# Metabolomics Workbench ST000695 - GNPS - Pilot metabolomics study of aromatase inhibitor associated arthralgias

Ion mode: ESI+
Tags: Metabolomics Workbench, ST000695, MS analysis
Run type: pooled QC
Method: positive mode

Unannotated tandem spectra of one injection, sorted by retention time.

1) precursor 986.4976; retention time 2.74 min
986.492 <24>, 683.362 <3>, 682.358 <92>, 675.250 <3>, 659.309 <2>, 659.276 <5>, 654.329 <17>, 638.293 <4>, 637.305 <100>, 581.240 <16>

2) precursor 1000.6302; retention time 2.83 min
1000.638 <41>, 659.300 <3>, 654.324 <3>, 637.307 <8>, 581.245 <20>, 525.184 <8>, 525.162 <4>, 364.341 <100>, 347.315 <47>, 151.097 <44>

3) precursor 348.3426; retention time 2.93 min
348.344 <100>, 331.273 <53>, 331.227 <18>, 313.277 <56>, 313.196 <9>, 313.164 <9>, 239.235 <15>, 133.065 <15>, 113.060 <61>, 95.086 <10>

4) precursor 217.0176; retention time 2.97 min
217.019 <100>, 175.989 <12>, 173.081 <22>, 155.069 <22>, 133.975 <7>, 115.963 <9>, 111.043 <17>, 101.061 <5>, 98.978 <9>, 83.051 <7>

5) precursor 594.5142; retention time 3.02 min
577.479 <59>, 559.470 <100>, 541.460 <24>, 536.401 <3>, 523.449 <15>, 477.400 <3>, 415.353 <2>, 405.376 <6>, 391.356 <8>, 279.230 <7>

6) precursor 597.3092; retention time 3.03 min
597.305 <100>, 579.494 <1>, 562.486 <6>, 561.481 <1>, 544.474 <1>, 455.135 <2>, 317.267 <1>, 299.259 <1>, 281.247 <1>, 59.063 <10>

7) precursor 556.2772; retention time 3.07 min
539.255 <100>, 483.192 <11>, 373.099 <28>, 372.098 <5>, 371.102 <10>, 357.066 <17>, 355.068 <7>, 283.048 <5>, 223.064 <7>, 159.080 <20>

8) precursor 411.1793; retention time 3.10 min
411.183 <70>, 293.001 <20>, 280.157 <9>, 217.018 <100>, 195.035 <56>, 150.026 <25>, 149.022 <23>, 133.073 <14>, 133.064 <15>, 116.968 <11>

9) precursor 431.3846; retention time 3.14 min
431.380 <100>, 310.970 <6>, 244.188 <20>, 237.082 <49>, 228.200 <14>, 227.184 <6>, 195.035 <35>, 191.142 <6>, 163.151 <5>, 116.968 <7>

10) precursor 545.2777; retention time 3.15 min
545.279 <39>, 435.169 <100>, 422.978 <2>, 379.106 <11>, 361.097 <1>, 229.002 <30>, 183.041 <11>, 165.026 <3>, 144.943 <2>, 98.983 <1>

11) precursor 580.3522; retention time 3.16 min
562.486 <18>, 539.233 <3>, 195.034 <100>, 184.074 <3>, 134.977 <3>, 119.085 <2>, 116.977 <2>, 116.967 <9>

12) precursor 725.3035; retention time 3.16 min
725.298 <45>, 195.035 <100>, 152.991 <3>, 134.976 <2>, 116.967 <15>

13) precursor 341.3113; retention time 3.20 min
324.237 <12>, 323.225 <100>, 296.289 <9>, 265.059 <13>, 247.051 <10>, 228.094 <11>, 165.071 <9>, 117.018 <16>, 99.010 <12>, 59.063 <51>

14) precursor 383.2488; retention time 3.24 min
383.254 <59>, 359.255 <1>, 341.237 <25>, 323.226 <100>

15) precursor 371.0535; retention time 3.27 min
371.054 <100>, 330.252 <38>, 329.007 <50>, 268.269 <6>, 268.258 <11>, 267.002 <55>, 195.031 <64>, 116.980 <11>, 116.968 <36>, 59.062 <8>

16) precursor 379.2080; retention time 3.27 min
362.254 <72>, 344.243 <33>, 338.200 <19>, 326.235 <100>, 308.219 <27>, 268.195 <9>, 251.199 <27>, 233.192 <15>, 149.022 <22>, 95.086 <7>

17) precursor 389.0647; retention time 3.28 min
389.066 <5>, 371.058 <17>, 329.242 <10>, 329.224 <1>, 329.010 <3>, 315.220 <2>, 195.036 <100>, 152.987 <2>, 134.977 <5>, 116.968 <27>

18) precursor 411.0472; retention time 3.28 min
411.048 <18>, 394.224 <2>, 351.309 <36>, 217.097 <2>, 217.018 <100>, 195.040 <5>, 150.025 <2>, 149.026 <3>

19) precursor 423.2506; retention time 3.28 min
423.255 <22>, 400.232 <11>, 382.226 <35>, 359.209 <15>, 341.201 <100>, 185.008 <7>, 173.010 <6>, 170.995 <13>, 158.996 <6>, 156.979 <10>

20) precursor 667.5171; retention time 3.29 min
667.517 <100>, 650.328 <2>, 626.083 <10>, 621.340 <2>, 607.495 <45>, 383.253 <13>, 367.277 <2>, 341.238 <19>, 323.226 <49>, 309.211 <17>

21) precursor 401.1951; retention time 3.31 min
401.195 <100>, 383.328 <3>, 360.230 <5>, 360.220 <3>, 343.192 <23>, 341.199 <7>, 323.220 <4>, 289.070 <12>, 215.040 <3>, 175.010 <4>

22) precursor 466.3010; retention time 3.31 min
466.295 <33>, 449.306 <8>, 449.265 <8>, 431.356 <12>, 431.267 <100>, 406.217 <16>, 343.191 <41>, 324.231 <5>, 172.990 <13>

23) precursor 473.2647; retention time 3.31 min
473.266 <100>, 309.213 <1>, 279.095 <10>, 217.011 <3>, 195.035 <18>, 134.973 <2>, 116.968 <1>, 116.961 <3>, 59.063 <12>

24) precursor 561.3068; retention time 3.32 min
561.307 <41>, 501.288 <3>, 501.263 <2>, 501.111 <2>, 443.263 <3>, 367.280 <10>, 235.024 <3>, 221.151 <1>, 217.018 <100>, 195.037 <2>

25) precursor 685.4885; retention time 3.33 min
685.489 <100>, 668.334 <6>, 667.490 <14>, 667.322 <8>, 433.265 <10>, 433.235 <15>, 401.218 <7>, 401.208 <13>, 355.076 <6>, 327.292 <17>

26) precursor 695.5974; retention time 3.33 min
695.592 <31>, 654.447 <3>, 635.456 <21>, 580.534 <6>, 411.045 <25>, 351.308 <100>, 350.305 <4>, 350.191 <3>, 217.019 <14>, 59.062 <6>

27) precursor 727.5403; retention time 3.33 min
727.544 <14>, 686.483 <9>, 667.514 <100>, 607.499 <29>, 443.265 <27>, 383.254 <19>, 341.237 <5>, 327.220 <7>, 323.228 <31>, 309.213 <16>

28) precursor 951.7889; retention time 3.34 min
951.782 <24>, 891.798 <4>, 891.769 <2>, 685.525 <3>, 667.513 <100>, 607.502 <11>, 383.242 <5>, 327.232 <2>, 323.225 <9>, 309.213 <4>

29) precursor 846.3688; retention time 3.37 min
846.374 <67>, 829.341 <100>, 695.273 <8>, 561.198 <3>, 551.233 <19>, 397.197 <4>, 279.120 <10>, 263.126 <2>, 133.064 <2>, 119.085 <3>

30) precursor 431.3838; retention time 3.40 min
431.384 <100>, 244.246 <5>, 244.191 <14>, 237.083 <56>, 228.197 <13>, 195.035 <35>, 175.145 <6>, 163.150 <10>, 161.033 <11>, 116.967 <10>

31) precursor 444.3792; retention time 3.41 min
444.380 <100>, 427.314 <4>, 399.254 <2>, 384.246 <4>, 342.237 <4>, 324.230 <15>, 323.231 <5>, 315.181 <3>, 250.178 <4>, 59.062 <65>

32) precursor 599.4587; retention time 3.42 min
599.462 <100>, 564.503 <4>, 546.500 <5>, 539.251 <4>, 539.226 <3>, 528.482 <2>, 221.180 <6>, 220.177 <15>, 219.173 <10>, 195.038 <2>

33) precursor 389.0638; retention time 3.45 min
389.065 <7>, 371.054 <21>, 329.240 <1>, 329.007 <2>, 195.036 <100>, 152.989 <2>, 134.978 <4>, 116.968 <28>

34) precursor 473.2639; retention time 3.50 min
473.262 <100>, 353.229 <2>, 279.095 <7>, 195.033 <20>, 59.069 <3>, 59.063 <16>

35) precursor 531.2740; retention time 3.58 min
531.271 <100>, 411.189 <9>, 411.162 <3>, 397.206 <6>, 307.118 <4>, 263.131 <7>, 243.104 <4>, 235.143 <2>, 133.063 <10>, 119.085 <42>

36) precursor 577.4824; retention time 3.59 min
577.482 <53>, 559.467 <36>, 541.457 <7>, 532.277 <100>, 531.273 <9>, 398.198 <8>, 397.205 <8>, 133.065 <9>, 120.091 <11>, 119.085 <26>

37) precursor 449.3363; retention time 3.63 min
432.320 <10>, 432.293 <5>, 414.352 <5>, 389.245 <7>, 389.174 <6>, 369.280 <6>, 279.231 <12>, 195.032 <13>, 153.129 <10>, 59.063 <100>

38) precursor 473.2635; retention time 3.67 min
473.267 <100>, 413.267 <4>, 293.013 <4>, 279.092 <15>, 237.076 <2>, 195.035 <31>, 116.971 <4>, 59.064 <17>

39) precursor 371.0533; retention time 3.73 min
371.054 <100>, 329.007 <31>, 310.999 <7>, 310.978 <18>, 268.256 <10>, 232.979 <7>, 207.904 <5>, 195.035 <66>, 116.968 <28>, 59.063 <28>

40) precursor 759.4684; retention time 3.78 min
759.469 <100>, 686.370 <9>, 630.315 <13>, 524.275 <50>, 468.209 <14>, 306.108 <7>, 220.096 <6>, 219.173 <62>, 217.160 <10>, 184.073 <7>

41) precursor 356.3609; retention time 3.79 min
356.360 <45>, 339.337 <47>, 339.289 <2>, 298.320 <6>, 298.304 <14>, 253.142 <9>, 249.192 <13>, 227.126 <7>, 121.061 <1>, 59.063 <100>

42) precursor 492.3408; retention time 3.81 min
492.342 <88>, 475.301 <100>, 475.171 <6>, 419.238 <53>, 418.240 <7>, 363.171 <77>, 307.108 <29>, 251.047 <26>, 195.035 <63>, 116.970 <12>

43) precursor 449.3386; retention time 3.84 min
432.271 <4>, 344.921 <8>, 329.969 <4>, 116.968 <9>, 109.101 <9>, 59.063 <100>

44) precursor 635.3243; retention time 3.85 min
635.327 <100>, 626.970 <3>, 579.269 <25>, 523.194 <21>, 467.142 <3>, 467.124 <2>, 361.093 <5>, 279.115 <2>, 219.176 <5>, 163.110 <5>

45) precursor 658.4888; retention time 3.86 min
658.488 <100>, 641.475 <2>, 623.471 <1>, 617.384 <1>, 598.413 <4>, 459.280 <2>, 459.260 <6>, 265.173 <1>, 177.090 <29>, 133.064 <3>

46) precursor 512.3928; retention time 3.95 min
512.399 <100>, 495.369 <26>, 477.356 <8>, 467.376 <12>, 449.360 <10>, 421.367 <25>, 379.357 <15>, 327.192 <22>, 177.091 <38>, 133.064 <7>

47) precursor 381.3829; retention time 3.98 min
381.379 <100>, 364.310 <26>, 363.322 <18>, 363.295 <10>, 321.053 <17>, 321.003 <24>, 260.961 <20>, 200.973 <19>, 195.035 <27>, 172.942 <29>

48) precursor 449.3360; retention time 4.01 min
449.333 <100>, 396.325 <4>, 285.248 <3>, 238.920 <6>, 59.062 <61>

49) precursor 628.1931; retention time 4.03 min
628.192 <61>, 445.119 <28>, 429.088 <17>, 371.101 <100>, 355.070 <84>, 341.019 <15>, 297.079 <11>, 281.051 <22>, 266.999 <21>, 223.064 <21>

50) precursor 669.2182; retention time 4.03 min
669.219 <100>, 59.077 <5>, 59.064 <30>

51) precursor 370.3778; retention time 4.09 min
370.380 <76>, 353.342 <15>, 353.240 <12>, 352.321 <5>, 335.323 <12>, 325.327 <24>, 325.278 <7>, 324.317 <10>, 312.330 <6>, 59.062 <100>

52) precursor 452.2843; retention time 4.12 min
452.288 <20>, 435.378 <100>, 417.389 <13>, 417.364 <55>, 399.355 <17>, 317.199 <11>, 239.147 <34>, 174.148 <12>, 89.061 <9>, 59.062 <21>

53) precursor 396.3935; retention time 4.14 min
396.392 <45>, 379.212 <53>, 361.195 <6>, 261.147 <11>, 249.076 <10>, 149.023 <84>, 119.069 <6>, 101.060 <21>, 71.088 <4>, 59.063 <100>

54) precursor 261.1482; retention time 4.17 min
201.071 <8>, 200.992 <8>, 200.970 <15>, 159.999 <24>, 159.968 <20>, 159.034 <15>, 158.996 <37>, 141.006 <23>, 99.978 <30>, 98.975 <100>

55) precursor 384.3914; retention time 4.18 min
384.394 <35>, 367.340 <5>, 367.269 <100>, 326.336 <7>, 288.932 <10>, 191.177 <5>, 175.132 <8>, 117.089 <7>, 59.063 <35>, 59.051 <8>

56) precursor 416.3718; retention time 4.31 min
416.367 <91>, 399.348 <18>, 399.328 <14>, 399.248 <100>, 398.201 <4>, 381.343 <6>, 319.285 <27>, 299.162 <27>, 199.073 <11>, 129.060 <5>

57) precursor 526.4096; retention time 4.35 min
526.413 <100>, 509.399 <4>, 491.435 <1>, 375.248 <1>, 327.183 <29>, 227.198 <1>, 177.091 <81>, 133.085 <2>, 133.064 <10>, 89.061 <1>

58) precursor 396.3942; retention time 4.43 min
396.395 <32>, 379.214 <20>, 291.993 <3>, 261.148 <3>, 249.082 <4>, 249.072 <3>, 149.023 <43>, 101.060 <9>, 59.063 <100>, 55.056 <2>

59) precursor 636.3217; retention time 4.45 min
636.319 <12>, 619.294 <100>, 589.282 <12>, 563.222 <5>, 556.433 <3>, 533.216 <3>, 417.223 <1>, 117.009 <2>

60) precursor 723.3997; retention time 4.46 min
723.398 <100>, 706.389 <3>, 688.386 <2>, 589.182 <2>, 237.082 <1>, 195.038 <1>, 184.073 <2>, 107.081 <1>, 59.078 <1>, 59.063 <6>
